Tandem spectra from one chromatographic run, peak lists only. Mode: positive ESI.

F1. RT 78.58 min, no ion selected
(417.40, 17) (425.70, 17) (438.40, 33) (438.60, 17) (440.30, 17) (461.60, 17) (522.60, 17) (523.90, 17) (528.90, 17) (548.30, 17) (556.10, 17) (569.50, 33) (592.93, 67) (604.67, 33) (604.83, 33) (605.20, 33) (605.83, 33) (634.90, 33) (732.20, 50) (874.10, 33) (874.77, 33) (875.19, 33) (875.80, 50) (900.58, 33) (900.84, 33) (901.20, 100) (901.56, 50) (902.25, 33)

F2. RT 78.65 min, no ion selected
(419.70, 17) (436.20, 17) (468.90, 33) (480.70, 17) (488.50, 17) (494.30, 17) (549.50, 17) (559.50, 17) (562.60, 17) (572.80, 17) (586.10, 33) (592.30, 17) (592.70, 17) (604.47, 67) (874.10, 33) (874.64, 33) (874.97, 83) (875.17, 67) (875.50, 50) (875.75, 67) (876.80, 33) (899.90, 33) (900.70, 100) (900.91, 50) (901.23, 67) (902.05, 33) (927.40, 33) (927.90, 33)

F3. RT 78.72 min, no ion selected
(441.10, 14) (452.20, 14) (480.30, 14) (507.70, 29) (592.40, 29) (592.70, 71) (593.03, 29) (604.51, 29) (604.90, 43) (760.80, 29) (762.70, 29) (799.60, 29) (874.10, 29) (874.50, 29) (874.74, 43) (875.04, 43) (875.20, 100) (875.37, 29) (875.72, 29) (876.00, 29) (876.30, 29) (876.50, 29) (876.77, 29) (900.90, 57) (901.10, 57) (901.30, 43) (902.20, 43) (927.80, 71)

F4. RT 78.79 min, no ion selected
(411.10, 67) (479.80, 33) (487.90, 33) (564.60, 33) (586.80, 67) (592.05, 33) (592.30, 67) (592.56, 100) (593.00, 67) (604.50, 67) (605.60, 67) (606.50, 33) (833.00, 67) (874.10, 67) (874.63, 67) (874.93, 67) (875.10, 67) (876.20, 100) (900.40, 100) (900.70, 67) (901.05, 100) (901.27, 67) (901.60, 67) (901.80, 100) (903.10, 100) (927.10, 67) (1050.90, 67) (1197.20, 67)

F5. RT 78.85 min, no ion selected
(408.60, 25) (437.40, 50) (464.60, 25) (480.50, 25) (490.20, 25) (508.40, 25) (592.07, 50) (604.00, 50) (604.70, 100) (607.30, 75) (649.80, 50) (747.60, 50) (874.58, 50) (874.89, 75) (875.11, 75) (875.80, 50) (876.03, 50) (876.20, 100) (900.67, 50) (901.00, 50) (901.40, 50) (901.47, 75) (901.80, 100) (902.10, 50) (902.30, 75) (902.80, 50) (1060.20, 50) (1189.90, 50)

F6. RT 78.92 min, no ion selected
(403.40, 20) (412.50, 20) (422.80, 20) (431.00, 20) (449.50, 20) (480.40, 20) (524.60, 20) (581.40, 20) (592.20, 20) (592.40, 40) (592.60, 20) (593.13, 40) (604.30, 40) (604.70, 60) (605.50, 40) (874.97, 100) (875.83, 80) (876.26, 60) (877.00, 40) (877.70, 40) (899.90, 40) (900.20, 40) (900.73, 40) (901.20, 80) (901.58, 40) (901.87, 80) (902.20, 40) (902.40, 40)

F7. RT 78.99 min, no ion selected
(424.30, 20) (455.40, 20) (515.80, 20) (527.10, 20) (528.60, 40) (582.00, 20) (587.20, 20) (592.20, 40) (592.83, 40) (604.53, 40) (604.70, 60) (606.80, 40) (775.10, 40) (874.53, 80) (875.03, 40) (876.00, 80) (876.80, 40) (898.30, 40) (900.00, 40) (900.30, 40) (900.50, 60) (900.83, 100) (901.10, 60) (901.57, 80) (901.96, 60) (902.53, 40) (903.20, 40) (1078.50, 40)

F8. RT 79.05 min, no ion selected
(403.10, 40) (411.90, 40) (426.00, 20) (436.80, 20) (458.30, 20) (478.50, 20) (481.90, 20) (488.90, 20) (494.40, 20) (522.40, 20) (592.74, 40) (604.10, 80) (604.40, 60) (604.73, 40) (605.00, 40) (619.70, 40) (874.50, 60) (874.70, 80) (874.90, 60) (875.13, 40) (875.40, 80) (875.70, 40) (876.00, 40) (876.20, 40) (900.77, 100) (901.20, 40) (901.50, 40) (1160.60, 40)

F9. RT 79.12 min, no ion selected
(451.70, 14) (480.60, 29) (592.75, 29) (593.33, 29) (604.40, 29) (604.65, 29) (604.83, 100) (605.10, 29) (619.00, 29) (627.40, 29) (646.50, 29) (648.70, 29) (761.33, 29) (874.53, 29) (874.96, 43) (875.20, 57) (875.50, 43) (876.37, 29) (900.53, 71) (900.83, 71) (901.23, 71) (901.37, 57) (901.60, 57) (901.90, 29) (902.17, 29) (902.50, 43) (917.80, 29) (1125.70, 29)

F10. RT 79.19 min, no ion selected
(528.50, 40) (536.40, 20) (560.00, 20) (565.50, 40) (567.60, 20) (586.60, 20) (592.47, 40) (592.70, 20) (593.10, 20) (593.50, 20) (593.80, 20) (596.70, 20) (603.95, 20) (604.03, 40) (604.35, 20) (604.50, 40) (604.90, 20) (607.50, 60) (634.50, 40) (649.30, 40) (785.20, 40) (874.50, 40) (875.20, 40) (875.90, 60) (900.62, 100) (901.10, 60) (901.54, 60) (902.43, 40)

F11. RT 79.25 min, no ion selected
(411.60, 25) (415.50, 25) (438.30, 25) (445.80, 50) (450.70, 25) (459.70, 25) (494.40, 25) (515.60, 50) (544.00, 25) (555.70, 25) (572.70, 25) (575.70, 25) (592.10, 50) (592.50, 25) (593.60, 25) (604.30, 50) (604.58, 100) (789.30, 50) (874.86, 75) (875.34, 75) (876.06, 50) (900.45, 50) (900.70, 75) (901.00, 100) (901.60, 50) (902.10, 75) (926.80, 50) (1135.10, 50)

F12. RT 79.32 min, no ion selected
(415.00, 25) (442.30, 50) (452.10, 25) (467.00, 25) (478.10, 50) (480.07, 50) (592.90, 50) (604.46, 50) (604.80, 75) (605.40, 50) (605.90, 50) (607.70, 50) (618.55, 50) (620.20, 50) (621.00, 50) (732.50, 50) (874.10, 50) (874.37, 50) (874.69, 75) (875.16, 100) (875.66, 75) (900.60, 50) (900.85, 50) (901.17, 100) (901.40, 75) (901.70, 50) (902.10, 50) (902.30, 50)

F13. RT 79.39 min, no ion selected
(426.30, 20) (438.60, 20) (452.20, 40) (463.20, 20) (480.00, 20) (486.30, 20) (516.90, 20) (539.40, 20) (572.60, 20) (590.80, 20) (592.30, 20) (593.10, 20) (603.50, 20) (604.30, 40) (604.50, 60) (604.73, 40) (606.90, 40) (688.50, 40) (874.90, 60) (875.07, 40) (875.50, 60) (876.27, 40) (876.50, 40) (900.64, 100) (901.00, 80) (901.84, 60) (902.15, 40) (1180.80, 40)

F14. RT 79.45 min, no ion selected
(423.90, 25) (449.30, 25) (480.60, 25) (509.40, 50) (510.60, 50) (540.00, 25) (584.70, 25) (592.28, 50) (592.70, 25) (592.90, 50) (593.10, 50) (603.80, 25) (604.00, 25) (604.64, 75) (605.45, 25) (610.00, 25) (615.60, 25) (621.90, 25) (630.60, 25) (706.20, 75) (874.97, 50) (875.63, 50) (876.10, 50) (900.75, 50) (900.97, 50) (901.30, 100) (901.77, 50) (927.60, 50)

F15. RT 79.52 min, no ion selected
(480.20, 20) (480.40, 20) (481.30, 20) (481.60, 20) (515.80, 20) (574.80, 20) (578.40, 20) (589.00, 40) (592.40, 20) (592.78, 40) (593.30, 20) (593.80, 20) (604.38, 40) (604.64, 60) (605.30, 20) (608.10, 20) (619.90, 20) (620.40, 20) (648.60, 20) (812.50, 40) (873.80, 60) (874.10, 80) (875.39, 40) (876.30, 40) (900.93, 100) (901.20, 60) (901.57, 40) (902.17, 40)

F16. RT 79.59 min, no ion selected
(406.20, 33) (415.60, 33) (424.60, 33) (444.00, 33) (448.30, 33) (472.60, 33) (474.70, 33) (481.30, 33) (488.20, 33) (513.70, 33) (529.80, 33) (537.20, 33) (565.80, 33) (592.65, 33) (594.50, 33) (604.53, 67) (604.88, 67) (605.40, 100) (605.90, 67) (698.70, 67) (761.03, 67) (874.20, 67) (874.86, 100) (875.92, 67) (876.30, 100) (888.60, 67) (900.80, 100) (901.90, 100)

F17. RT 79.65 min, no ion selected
(405.00, 25) (425.20, 50) (425.60, 25) (478.40, 50) (487.30, 25) (499.10, 50) (507.00, 25) (524.30, 25) (529.50, 25) (537.00, 25) (553.50, 25) (564.10, 25) (572.60, 25) (586.40, 50) (587.10, 25) (598.80, 25) (603.90, 50) (604.10, 25) (604.30, 75) (604.66, 75) (875.92, 50) (900.94, 50) (901.40, 50) (901.77, 50) (902.00, 100) (936.60, 75) (977.10, 50) (1051.40, 50)

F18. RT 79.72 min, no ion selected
(404.10, 17) (465.70, 17) (480.70, 17) (486.70, 17) (504.70, 17) (508.30, 17) (514.50, 17) (564.60, 17) (564.80, 17) (592.10, 17) (592.30, 33) (592.50, 33) (592.80, 17) (593.70, 17) (594.00, 17) (604.40, 50) (604.64, 33) (606.00, 33) (733.10, 17) (734.00, 33) (760.90, 33) (788.60, 33) (874.00, 33) (875.13, 100) (900.20, 33) (901.12, 33) (903.10, 33) (927.40, 33)

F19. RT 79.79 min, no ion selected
(462.30, 25) (463.40, 25) (481.00, 25) (487.40, 25) (495.00, 25) (501.10, 25) (515.40, 50) (519.50, 25) (550.40, 25) (566.40, 25) (573.20, 25) (574.50, 25) (592.25, 25) (592.50, 75) (592.80, 75) (593.00, 25) (593.30, 25) (604.50, 75) (604.80, 75) (605.03, 50) (605.40, 50) (605.80, 50) (748.60, 50) (874.40, 100) (874.57, 50) (874.80, 50) (901.13, 50) (950.90, 50)

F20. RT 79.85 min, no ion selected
(440.40, 25) (480.90, 25) (493.70, 25) (508.20, 25) (564.40, 25) (572.50, 25) (572.80, 50) (573.60, 25) (579.00, 25) (579.30, 25) (592.40, 50) (593.40, 25) (594.40, 25) (600.30, 25) (600.90, 25) (604.25, 75) (604.80, 75) (605.70, 25) (608.10, 25) (644.50, 25) (704.00, 25) (714.40, 50) (786.90, 50) (874.80, 100) (875.00, 50) (875.87, 50) (901.20, 100) (1124.20, 50)

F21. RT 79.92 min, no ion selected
(401.40, 17) (410.40, 17) (457.40, 17) (476.70, 17) (492.70, 33) (508.20, 33) (592.53, 33) (592.80, 33) (593.40, 50) (604.26, 50) (604.50, 50) (604.70, 67) (605.00, 33) (605.53, 33) (760.43, 33) (760.75, 33) (760.90, 100) (761.14, 33) (761.33, 33) (761.70, 33) (786.80, 33) (858.77, 33) (874.53, 33) (874.80, 33) (875.30, 33) (900.63, 33) (900.77, 33) (901.30, 33)

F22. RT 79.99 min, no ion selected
(407.20, 50) (422.80, 50) (435.40, 100) (466.50, 50) (474.00, 100) (480.20, 50) (487.20, 50) (564.40, 50) (564.70, 50) (564.90, 50) (566.50, 100) (573.80, 50) (586.70, 50) (591.70, 50) (592.20, 50) (592.40, 50) (592.90, 50) (604.10, 50) (604.30, 100) (604.62, 100) (605.20, 50) (747.50, 100) (875.80, 100) (876.20, 100) (900.90, 100) (902.90, 100) (920.80, 100) (926.20, 100)

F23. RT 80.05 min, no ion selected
(422.50, 33) (454.80, 33) (481.30, 33) (515.70, 33) (516.10, 33) (571.70, 33) (591.70, 33) (592.66, 100) (593.80, 67) (594.10, 33) (603.80, 33) (604.28, 67) (604.65, 33) (604.90, 33) (605.10, 67) (605.30, 67) (605.60, 33) (620.70, 33) (647.20, 33) (695.90, 33) (707.00, 33) (715.60, 33) (743.30, 33) (760.60, 33) (761.70, 33) (763.70, 33) (773.20, 33) (900.60, 67)

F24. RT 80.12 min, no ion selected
(453.30, 33) (453.70, 33) (510.80, 67) (563.90, 67) (576.50, 33) (586.00, 33) (587.00, 33) (587.70, 33) (592.65, 33) (593.30, 67) (593.80, 33) (604.55, 100) (604.80, 67) (605.00, 100) (605.45, 33) (606.60, 33) (620.50, 33) (646.90, 33) (703.20, 67) (710.00, 33) (735.90, 33) (750.60, 67) (760.50, 33) (761.20, 33) (777.90, 33) (788.60, 33) (902.10, 67) (1108.70, 67)

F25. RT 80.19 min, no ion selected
(429.20, 100) (446.30, 100) (479.50, 50) (494.20, 50) (530.80, 50) (540.40, 50) (569.90, 50) (574.40, 50) (592.60, 100) (592.77, 100) (594.00, 50) (599.70, 50) (603.90, 100) (604.25, 50) (604.33, 100) (604.73, 100) (605.20, 50) (605.80, 100) (606.80, 100) (620.40, 50) (629.20, 50) (640.90, 50) (666.20, 100) (724.90, 100) (747.40, 100) (760.80, 100) (874.67, 100) (875.00, 100)

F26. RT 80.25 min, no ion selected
(415.00, 50) (439.80, 100) (449.50, 50) (451.90, 50) (459.90, 100) (463.90, 50) (497.50, 50) (527.20, 100) (564.80, 50) (592.70, 50) (593.50, 50) (594.20, 50) (604.60, 50) (605.00, 50) (605.40, 50) (605.85, 50) (618.10, 50) (620.00, 50) (621.70, 50) (655.80, 50) (718.90, 50) (734.20, 50) (748.85, 50) (762.70, 50) (774.20, 50) (867.40, 100) (900.33, 100) (901.30, 100)

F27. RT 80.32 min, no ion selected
(452.20, 25) (466.00, 25) (480.60, 25) (489.70, 25) (498.40, 25) (511.30, 25) (521.40, 25) (555.70, 50) (572.80, 25) (592.50, 25) (593.40, 25) (593.70, 25) (604.20, 25) (604.65, 50) (605.00, 25) (605.67, 50) (606.50, 25) (619.20, 25) (621.50, 25) (626.90, 25) (627.20, 25) (635.70, 50) (695.20, 25) (760.40, 25) (774.80, 25) (785.70, 25) (900.90, 100) (902.00, 50)

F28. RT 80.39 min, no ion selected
(435.60, 33) (480.30, 33) (493.50, 33) (500.30, 33) (592.05, 33) (592.45, 33) (592.53, 67) (592.85, 33) (593.40, 67) (604.10, 33) (604.30, 33) (604.50, 100) (604.80, 67) (606.10, 33) (619.40, 33) (621.30, 33) (646.90, 33) (649.80, 33) (684.30, 67) (718.70, 33) (734.80, 33) (735.10, 67) (760.70, 33) (762.00, 33) (776.80, 33) (786.50, 33) (872.90, 67) (900.40, 67)

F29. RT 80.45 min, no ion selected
(417.00, 33) (457.00, 33) (464.60, 67) (479.90, 33) (480.40, 33) (494.50, 33) (537.10, 33) (551.40, 33) (581.90, 33) (592.30, 33) (592.70, 100) (592.95, 33) (593.30, 33) (594.00, 33) (599.50, 33) (601.40, 33) (604.00, 67) (604.30, 33) (604.55, 33) (604.66, 67) (605.10, 67) (605.80, 33) (637.10, 67) (646.50, 33) (651.40, 33) (657.80, 33) (901.20, 100) (913.60, 67)

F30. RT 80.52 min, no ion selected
(424.90, 33) (467.10, 33) (467.60, 33) (480.35, 33) (490.50, 33) (493.90, 33) (499.40, 33) (592.60, 67) (592.80, 33) (594.50, 33) (601.00, 67) (603.90, 33) (604.45, 33) (604.60, 100) (605.30, 33) (605.90, 33) (618.90, 33) (620.50, 33) (635.70, 67) (646.20, 33) (746.90, 33) (759.50, 67) (775.00, 33) (794.70, 33) (806.70, 33) (875.20, 67) (901.20, 67) (1100.60, 67)

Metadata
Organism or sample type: Mus musculus
MS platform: ABI Sciex 4000 QTrap
Preparation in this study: Bligh and Dyer lipid extraction from 50 µg cell protein with PC and PE internal standards; reversed-phase C18 ( Acquity BEH) LC on ABI Sciex 4000 QTrap with neutral loss, precursor ion scan and MRM.
Method: reversed phase, PC detection
Material: cultured mouse embryonic fibroblasts
Sample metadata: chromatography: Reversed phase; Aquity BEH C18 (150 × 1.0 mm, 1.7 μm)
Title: Lipidomics study of the cells defective in peroxisome division
Accession: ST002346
